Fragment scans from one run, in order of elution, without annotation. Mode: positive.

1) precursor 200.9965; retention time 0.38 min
Strong (50-100%): [90.9495 150.9793 132.9688 125.9626]
Medium (15-50%): [108.9595 146.9629 114.9746 107.9509 134.9862 153.9577 131.9744 113.9641 116.9779 148.9825 194.9950 128.9488]
Weak (0-15%): [140.9601 97.0101 168.9896 125.0200 149.9834 130.9733 89.9655 126.9478 89.9424 176.9827 115.9495 117.0137]

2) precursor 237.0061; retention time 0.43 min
Strong (50-100%): [134.9772 90.9508 164.9870]
Medium (15-50%): [118.9451 116.9628 151.9799 152.9876 163.9795 177.9933 143.9508 213.9230 102.9502 150.9724 108.9597 165.9866 145.9664 85.9628 110.9759 86.0952 80.0189 89.9377 167.0234 99.0223 96.9429 98.9626 149.0151 126.9733 133.0425]

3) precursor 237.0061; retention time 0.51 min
Strong (50-100%): [134.9743 108.9591 90.9490]
Medium (15-50%): [117.9664 151.9785 166.9874 164.9839 174.9766 100.9928 88.9719 152.9635 125.9623 118.9765 107.9533 100.9704 226.9036 91.9489 209.9514 148.9569]
Weak (0-15%): [128.9656 148.9392 152.9844 183.9676 93.9584 163.0268 134.0110 199.9520 116.9594]

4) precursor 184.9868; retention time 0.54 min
Strong (50-100%): [116.9721 90.9501 108.9617]
Medium (15-50%): [113.9651 131.9744 114.9661 118.9639 132.9746 100.9461 117.9807 118.9513 129.9777 91.9544]
Weak (0-15%): [74.9542 155.9678 93.9629 103.9518 125.9662 126.9700 106.9825 155.9256 184.9878 120.9797 88.9661 133.9782 98.9733 148.9567 81.0322]

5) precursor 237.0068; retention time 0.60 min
Strong (50-100%): [164.9859]
Medium (15-50%): [151.9779 125.9593 134.9729 90.9483 88.9699 150.9725 116.9637 131.9694 166.9909 115.9536]
Weak (0-15%): [177.9858 74.9754 162.9644 198.8930 106.9860 118.9667 117.9582 211.9401 86.9560 188.9237 155.9803 215.9097 96.9399 135.9698 144.9529 146.9962 161.9729]

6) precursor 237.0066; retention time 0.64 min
Strong (50-100%): [164.9870]
Medium (15-50%): [108.9592 151.9794 134.9749 135.9713 150.9749 116.9618 133.9664 183.0153]
Weak (0-15%): [115.9619 90.9472 136.9725 162.9698 93.9590 204.9538 226.8961 140.9737 74.9406 148.9552 162.1087 191.0567 204.9435 213.9212 84.9603 88.9698 185.0423 107.9484 128.9512]

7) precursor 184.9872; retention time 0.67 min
Strong (50-100%): [116.9725]
Medium (15-50%): [132.9798 90.9475 114.9672 113.9651 131.9727 117.9795 84.9615 98.9707 108.9585 97.9682]
Weak (0-15%): [93.9600 91.9524 136.9539 92.9492 154.9648 124.0604 167.0252 107.0490 115.9829 75.9461 102.9596 74.9555 112.9770 173.9828 105.0224 122.1076 153.9594]

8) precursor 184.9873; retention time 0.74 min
Strong (50-100%): [116.9725 113.9664 90.9486]
Medium (15-50%): [114.9633 126.9668 108.9591 98.9707 118.9441 132.9769 91.9476 118.9713 88.9557 131.9758 119.9445 117.9820 101.0186 95.9763 136.9509 134.9806 135.9820 112.9564]
Weak (0-15%): [166.9394 109.0269 123.9437 92.9005 154.9637 93.9542 74.9537]

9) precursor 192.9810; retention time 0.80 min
Strong (50-100%): [134.9739 164.9842 108.9590 90.9488]
Medium (15-50%): [116.9629 107.0499 102.9498 132.9575 136.9556 162.9733 192.9807 110.9580 88.9677 165.0085 176.9825 105.0619]
Weak (0-15%): [123.9664 153.9677 154.9640 91.9504 110.9758 136.9845 151.9526 168.9195 128.9388 133.9686 84.9623 138.9913]

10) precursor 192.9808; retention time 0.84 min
Strong (50-100%): [164.9841]
Medium (15-50%): [108.9579 90.9488 84.9630 144.9580 183.0140 123.9651 132.9643 126.9696 89.9400 134.9739 143.0054 188.9232 192.9806]
Weak (0-15%): [102.9491 116.9618 136.9560 74.9562 150.9741 86.9409 163.9908 96.0558 121.0653 102.9692 107.9500 131.9776 128.9890 118.9657]

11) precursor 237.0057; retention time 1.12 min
Strong (50-100%): [164.9861]
Medium (15-50%): [108.9636 179.9771 115.9588 134.9765 146.9777 118.9633 150.9715 132.9591 151.9772 98.9771 237.0069 149.0140 100.9922 84.9583]
Weak (0-15%): [186.9877 104.9395 104.9650 120.9845 110.9738 214.9340 104.9900 162.9616 183.0010 204.9543 90.9460 117.9625 119.9807]

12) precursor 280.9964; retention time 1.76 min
Strong (50-100%): [134.9754]
Medium (15-50%): [108.9610 90.9510 151.0090 178.0008 203.9335 118.9805 116.9649 164.9905 150.9664 184.9574 168.9405 91.0568 124.9774 203.9919]
Weak (0-15%): [93.0677 161.9590 180.9746 226.9575 95.9540 123.1217 154.9685 136.9558 149.0084 149.9509 92.0594 201.9408 152.9305]

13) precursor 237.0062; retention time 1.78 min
Strong (50-100%): [134.9736 90.9504 164.9877]
Medium (15-50%): [108.9603 152.9833 186.9411 133.9617 116.9642 125.9598 144.9654 100.9440 112.9952 108.9829 151.9779 183.0201 161.9610 95.0501 104.9679 143.9531 145.0175]
Weak (0-15%): [132.9595 113.0871 180.9773 74.9558 164.9654 168.9518 159.9052 94.9447]

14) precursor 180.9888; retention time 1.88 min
Strong (50-100%): [90.9494]
Medium (15-50%): [108.9600 88.9524 113.9688 131.9770 115.9785 118.9407 97.9676 129.9805 111.9709]
Weak (0-15%): [95.9734 74.9556 117.9496 136.9516 91.0546 125.9661 158.9754 116.9500 119.0013 154.9836 153.9696 135.9581 100.9340 159.9694 154.9644 157.9719 175.9762 165.1281]

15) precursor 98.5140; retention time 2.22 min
Strong (50-100%): [96.0114 87.0057]
Medium (15-50%): [90.9506]
Weak (0-15%): [97.0105 88.9562]

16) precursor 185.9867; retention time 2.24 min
Strong (50-100%): [90.9489]
Medium (15-50%): [116.9722 108.9601 113.9614 136.9548 149.9830 148.9623 131.9780 117.9806 158.9527 116.9973 74.9551 94.9638 114.9718 93.9556 122.9627 134.9723]
Weak (0-15%): [146.9596 100.9426 164.9866 128.9629 130.9356 102.9431 118.9413 104.9497 127.9732 155.9876 157.9841]

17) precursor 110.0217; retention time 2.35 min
Strong (50-100%): [96.0111 87.0063]
Medium (15-50%): [105.0161 90.9486 99.9495]
Weak (0-15%): [78.0013 97.0119 106.0153 95.0149 93.0112 95.9599 106.9651 95.8984 96.0808 94.0408 96.1227]

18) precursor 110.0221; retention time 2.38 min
Strong (50-100%): [96.0113 87.0061]
Medium (15-50%): [105.0158]
Weak (0-15%): [99.9513 90.9480 95.0137 106.0146 86.0177 77.9993 74.9993 106.9627 104.0224 100.9471 101.0209 97.0118 88.9534 110.0201 107.0166 98.9527 93.0087 84.0027 91.9475]

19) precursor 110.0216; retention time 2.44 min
Strong (50-100%): [96.0117 87.0058]
Medium (15-50%): [106.0151]
Weak (0-15%): [86.0076 95.0117 87.1139 89.0069 105.0132 98.0025 93.0083 97.9544 90.9508 87.0549 94.0839]

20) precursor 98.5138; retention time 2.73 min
Strong (50-100%): [96.0118 87.0072]
Medium (15-50%): [84.0045 78.0047 93.0083]
Weak (0-15%): [88.9520 97.0074]

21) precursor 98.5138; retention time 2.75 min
Strong (50-100%): [87.0063]
Medium (15-50%): [86.0091 90.9486 96.0120 88.0101]

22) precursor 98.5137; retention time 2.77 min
Strong (50-100%): [96.0105 90.9489 87.0057]
Medium (15-50%): [88.9504]
Weak (0-15%): [75.0002 75.9970 86.0043 95.0114]

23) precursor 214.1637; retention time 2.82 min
Strong (50-100%): [79.0223]
Medium (15-50%): [117.0727 149.9445]
Weak (0-15%): [84.9608 77.0048 107.0578 75.0297 184.9570 173.1337 104.9664 135.1310 111.0639 162.1037 135.0880 97.0477 99.0112 155.1254 174.0993 97.0319 108.0882 191.1450 109.0994]

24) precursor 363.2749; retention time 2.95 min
Strong (50-100%): [171.0147]
Medium (15-50%): [155.0195 156.9991]
Weak (0-15%): [172.0192 137.0089 139.0264 173.0159 363.2766 360.8120 93.0390 153.0039 236.9217 75.0300 261.0607 75.0657 176.9867 131.0365 136.0622 212.0440 156.0238 166.9160 132.9590 208.8958 262.9553 303.2197 153.0694 202.9200 244.9168]

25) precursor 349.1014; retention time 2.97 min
Strong (50-100%): [166.9457 202.9679]
Medium (15-50%): [184.9624 201.9830 123.0568 212.9427 152.9404 157.0192 193.9482 137.0690 208.9679 345.0744 136.0636 152.9884 158.0089 182.9659 176.9513 225.0418 236.9706]
Weak (0-15%): [91.0668 203.9629 211.9665 97.0310 226.8877 271.0983 166.0177 90.9465 158.9317]

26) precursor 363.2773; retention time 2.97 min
Strong (50-100%): [171.0164]
Medium (15-50%): [155.0184 137.0092]
Weak (0-15%): [153.0028 118.9988 139.0200 308.8973 95.0829 75.0296 363.2731 145.0171 111.0405 228.9810 136.0611 144.8960 157.0013 250.9083 278.8892 201.0401 121.0144 169.0365 316.0174 114.9449 251.1500 142.9923 297.2209 156.0198 127.9763]

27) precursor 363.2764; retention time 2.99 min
Strong (50-100%): [171.0144]
Medium (15-50%): [155.0181 153.0053 137.0127 157.0004]
Weak (0-15%): [121.0138 287.1660 162.9759 106.0411 224.9824 139.0222 118.9805 173.0003 111.0485 251.1483 92.0507 217.8674 276.0986 182.9886 93.0389 158.0213 256.2545 258.8039 202.9814 218.8590 250.0116 264.9304 172.0086]

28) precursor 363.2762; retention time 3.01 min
Strong (50-100%): [171.0154]
Medium (15-50%): [155.0204 153.0011]
Weak (0-15%): [173.0227 156.0200 157.0049 121.0159 137.0095 251.1506 228.9330 91.9076 273.1651 136.0595 302.9775 167.9493 199.1673 118.9974 203.9973 204.9507 139.0251 271.2167 93.0365 172.0122 136.9270 207.0538 255.2206 169.0375 266.8511]

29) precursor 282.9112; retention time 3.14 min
Strong (50-100%): [90.9484 208.8854 226.8942]
Medium (15-50%): [190.8752 231.9039 131.9743 243.9609 228.9013 126.9753 92.9496 233.9183 148.9658 196.9012]
Weak (0-15%): [136.1092 207.8942 231.0119 209.8975 116.9702 192.8859 207.0934 159.0858 191.0010 194.9448 224.8808 141.0716 173.8773 186.0880 113.9693]

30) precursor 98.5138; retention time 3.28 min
Strong (50-100%): [96.0128]
Medium (15-50%): [87.0068 90.9485 97.0104 93.0098 88.9552]
Weak (0-15%): [86.0056 85.0066 91.9560 84.0036]

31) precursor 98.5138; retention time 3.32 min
Strong (50-100%): [96.0105]
Medium (15-50%): [90.9510 87.0086 84.0042]
Weak (0-15%): [93.0121 87.0895 87.9948 86.9824 91.9530]

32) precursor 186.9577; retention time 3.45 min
Strong (50-100%): [90.9494 136.9558]
Medium (15-50%): [108.9604 118.9681 74.9539 154.9645 100.9493 113.9677 118.9434 125.9652 181.9531 128.9664 97.9688 100.9322 117.9804 175.8961 131.9747 134.9720 83.9322]
Weak (0-15%): [84.9605 145.9411 106.9290 119.9773 117.9678 114.9745 129.9715 91.9549 182.9610]

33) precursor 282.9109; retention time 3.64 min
Strong (50-100%): [226.8952 90.9491 208.8835]
Medium (15-50%): [113.9673 231.8978 236.8784 108.9586 211.9011 190.8716]
Weak (0-15%): [207.8953 227.8961 214.9994 190.8464 211.0104 257.9006 148.9864 120.9599 213.0012 229.8972 118.9451 100.9477 146.9811 96.0918 122.9588 259.8893 250.9003 209.9004 192.8896]

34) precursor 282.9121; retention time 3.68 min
Strong (50-100%): [226.8947]
Medium (15-50%): [108.9597 208.8841 236.8802 90.9480 231.8993 227.8971 113.9674 235.8738 224.9064 126.9703 249.9068 209.8903 254.8966]
Weak (0-15%): [94.9408 259.8987 216.8696 233.9126 203.9431 227.9585 184.8792 261.8966 206.8844 164.9893 190.8699 229.8678 257.9000 81.0331]

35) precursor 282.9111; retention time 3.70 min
Strong (50-100%): [226.8966 108.9586]
Medium (15-50%): [90.9488 131.9749 208.8836 116.9689 190.8698 278.8828 110.9636 224.8770 225.8968 88.9686 231.9033]
Weak (0-15%): [206.8944 115.9794 272.0995 187.0788 215.9110 125.9609 258.9130 191.8631 226.9521 155.0643 219.9045 237.1239 95.0144 172.0108 209.8958]

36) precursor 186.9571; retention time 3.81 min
Strong (50-100%): [90.9495 118.9430 118.9686]
Medium (15-50%): [136.9527 108.9577 181.9518 126.9703 113.9613 116.9738 92.9492 152.9752]
Weak (0-15%): [109.9615 77.9535 112.9095 119.9732 94.9532 92.9883 133.9873 134.9727 100.9432 135.9496 164.9666 131.9719 97.9706 111.9164 129.9761]

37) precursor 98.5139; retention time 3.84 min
Strong (50-100%): [96.0114 87.0056]
Medium (15-50%): [90.9501]
Weak (0-15%): [97.0101 89.0093 95.0154 75.0015 94.0123 92.9534]

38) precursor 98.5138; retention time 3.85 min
Strong (50-100%): [96.0108 90.9508 84.0037]
Medium (15-50%): [87.0078 93.0110 89.9526 87.0377]
Weak (0-15%): [97.0092 74.9991 95.0113 84.9481 88.1081]

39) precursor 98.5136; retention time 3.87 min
Strong (50-100%): [96.0119 87.0061]
Medium (15-50%): [74.9981 93.0112 90.9483 95.0142 84.0054]
Weak (0-15%): [86.0062 74.9578 88.9538 94.9451]

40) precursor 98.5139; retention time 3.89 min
Strong (50-100%): [96.0103 90.9500]
Medium (15-50%): [84.0049 86.0079 92.9486 96.0842 87.0061 74.9971]
Weak (0-15%): [93.0114 89.9518 95.9877]

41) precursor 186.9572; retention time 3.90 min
Strong (50-100%): [118.9718 90.9490]
Medium (15-50%): [113.9653 119.9749 108.9589 131.9728 125.9651 92.9653 136.9565 130.9323 148.0904 154.9675 181.9514]
Weak (0-15%): [92.9042 81.0544 155.9673 89.9429 116.9661 132.8208 170.1257 105.9358 159.9667 78.9500 119.0588 107.9521 121.9538 127.9649 171.0809]

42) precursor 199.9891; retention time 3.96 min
Strong (50-100%): [90.9500 125.9613]
Medium (15-50%): [89.9400 135.9456 167.9983 132.9599 131.9765 93.0727 108.0458]
Weak (0-15%): [108.9597 143.9570 92.9485 127.9747 113.9653 116.9798 117.9394 88.9493 97.0072 114.9462 114.9743 175.9586 111.9849 128.9553 102.9623]

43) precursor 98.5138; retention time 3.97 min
Strong (50-100%): [90.9496 96.0108 87.0061]
Medium (15-50%): [93.0104]
Weak (0-15%): [84.0049]

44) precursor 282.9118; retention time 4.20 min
Strong (50-100%): [208.8866 226.8948]
Medium (15-50%): [90.9492 224.8911 108.9609 236.8793 225.9074 259.8979 254.8804 190.8691 126.9758 258.8996 184.9509]
Weak (0-15%): [168.9372 226.8589 235.0712 252.9529 209.8983 131.9751 193.8847 210.8837 191.8754 239.1529 229.8100 115.9636 195.1948 227.8952 92.9490]

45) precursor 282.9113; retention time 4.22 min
Strong (50-100%): [226.8981]
Medium (15-50%): [134.0956 236.8784 90.9490 108.9583 224.9012 113.9669 208.8835 207.8875 225.8971 190.8813 131.9764 224.8770 233.9048 136.9565 227.8920]
Weak (0-15%): [169.9822 181.0762 191.0332 249.9085 197.8945 209.8891 178.8892 192.8859 210.8880 95.0651 111.0428 118.0597]

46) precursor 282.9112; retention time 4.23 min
Strong (50-100%): [226.8942 90.9486 208.8823]
Medium (15-50%): [236.8818 108.9586 213.8878 235.8828 225.8958 259.8971 238.8811]
Weak (0-15%): [218.8728 131.9778 262.0549 228.9076 227.8696 189.8766 207.8906 200.8740 231.9001 228.8694 165.0756 224.8774 83.0118 136.0623 210.8857 266.1944 217.8736 230.9706]

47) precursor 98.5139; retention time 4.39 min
Strong (50-100%): [96.0112 84.0046]
Medium (15-50%): [90.9500 74.9988 87.0048 93.0092 95.0144]
Weak (0-15%): [94.9425 92.9511 97.0121 96.0805]

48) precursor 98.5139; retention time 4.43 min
Strong (50-100%): [84.0046]
Medium (15-50%): [90.9472 96.0115 88.0055 74.9981 90.9669 93.0112]
Weak (0-15%): [93.9956 74.9395 84.9460 87.0065 88.0836 87.0982]

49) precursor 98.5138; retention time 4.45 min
Strong (50-100%): [84.0045 87.0047 96.0107 90.9492]
Medium (15-50%): [97.0121 93.0094 74.9993 86.9891 88.0073]
Weak (0-15%): [89.9537]

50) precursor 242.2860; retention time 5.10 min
Strong (50-100%): [242.2874]
Medium (15-50%): [129.0490 95.0164 182.1243]
Weak (0-15%): [113.0157 107.0594 142.0838 140.1469 173.8975 199.0948 224.0835 111.0427 144.1901 194.8610 227.1406 148.9784 111.0193 152.0610 200.0646 213.1119 156.0554 189.8813 168.0888 130.0628]

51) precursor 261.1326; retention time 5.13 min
Strong (50-100%): [261.1338]
Medium (15-50%): [203.0679 161.0563]
Weak (0-15%): [78.9293 74.9363 201.1294 81.0702 120.0922 189.0951 161.0838 188.1449 209.8965 128.9730 111.0903 174.1103 230.8916 174.0777 93.0741 76.9336]

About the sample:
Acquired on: maXis
Sample: run type: blank
Project: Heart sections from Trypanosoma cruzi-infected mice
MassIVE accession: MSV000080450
